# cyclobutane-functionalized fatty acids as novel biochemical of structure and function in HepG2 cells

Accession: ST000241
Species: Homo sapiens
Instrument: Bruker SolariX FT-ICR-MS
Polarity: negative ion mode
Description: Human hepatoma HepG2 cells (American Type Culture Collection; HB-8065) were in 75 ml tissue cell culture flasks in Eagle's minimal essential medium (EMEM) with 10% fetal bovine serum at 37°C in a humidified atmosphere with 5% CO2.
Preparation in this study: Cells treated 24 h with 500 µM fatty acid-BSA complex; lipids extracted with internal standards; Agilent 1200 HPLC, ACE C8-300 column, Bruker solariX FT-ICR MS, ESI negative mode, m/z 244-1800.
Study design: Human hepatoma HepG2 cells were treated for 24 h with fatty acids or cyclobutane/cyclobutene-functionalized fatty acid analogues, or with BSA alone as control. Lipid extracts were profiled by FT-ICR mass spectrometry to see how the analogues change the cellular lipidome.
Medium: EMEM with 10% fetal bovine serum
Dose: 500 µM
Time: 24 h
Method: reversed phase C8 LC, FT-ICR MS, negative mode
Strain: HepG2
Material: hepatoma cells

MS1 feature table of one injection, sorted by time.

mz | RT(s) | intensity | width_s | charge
981.100 | 1135 | 1.0e5 | 9 | -
830.565 | 1135 | 9.6e4 | 9 | -
803.543 | 1140 | 1.5e5 | 92 | -
367.260 | 1141 | 1.2e5 | 11 | -
827.082 | 1145 | 1.3e5 | 17 | -
671.067 | 1146 | 1.3e5 | 76 | -
540.311 | 1146 | 1.1e5 | 5 | -
876.607 | 1147 | 1.1e5 | 12 | -
180.115 | 1151 | 1.3e5 | 24 | -
830.556 | 1152 | 8.4e4 | 5 | -
816.553 | 1155 | 1.0e5 | 10 | -
540.330 | 1156 | 1.7e5 | 22 | -
830.570 | 1156 | 1.4e5 | 4 | -
542.328 | 1156 | 1.1e5 | 22 | -
480.293 | 1157 | 1.2e5 | 13 | -
961.594 | 1159 | 1.4e5 | 7 | -
975.612 | 1159 | 1.0e5 | 13 | -
764.526 | 1159 | 9.0e4 | 5 | -
806.551 | 1161 | 1.0e5 | 20 | -
160.107 | 1161 | 1.6e5 | 11 | -
792.500 | 1161 | 1.1e5 | 11 | -
795.528 | 1166 | 9.7e4 | 9 | -
764.525 | 1167 | 1.3e5 | 16 | -
830.570 | 1168 | 1.5e5 | 6 | -
820.550 | 1169 | 8.9e4 | 15 | -
876.608 | 1170 | 9.6e4 | 6 | -
188.787 | 1170 | 6.2e4 | 11 | -
827.082 | 1170 | 1.4e5 | 24 | -
750.511 | 1171 | 9.4e4 | 5 | -
816.554 | 1173 | 1.3e5 | 12 | -
507.321 | 1179 | 1.0e5 | 13 | -
858.598 | 1180 | 1.5e5 | 13 | -
305.246 | 1181 | 9.6e4 | 6 | -
671.068 | 1181 | 8.9e4 | 10 | -
268.874 | 1182 | 7.2e4 | 33 | -
831.573 | 1184 | 1.1e5 | 9 | -
511.465 | 1186 | 1.5e5 | 7 | -
777.528 | 1186 | 1.1e5 | 13 | -
806.591 | 1186 | 8.3e4 | 12 | -
494.317 | 1187 | 1.0e5 | 11 | -
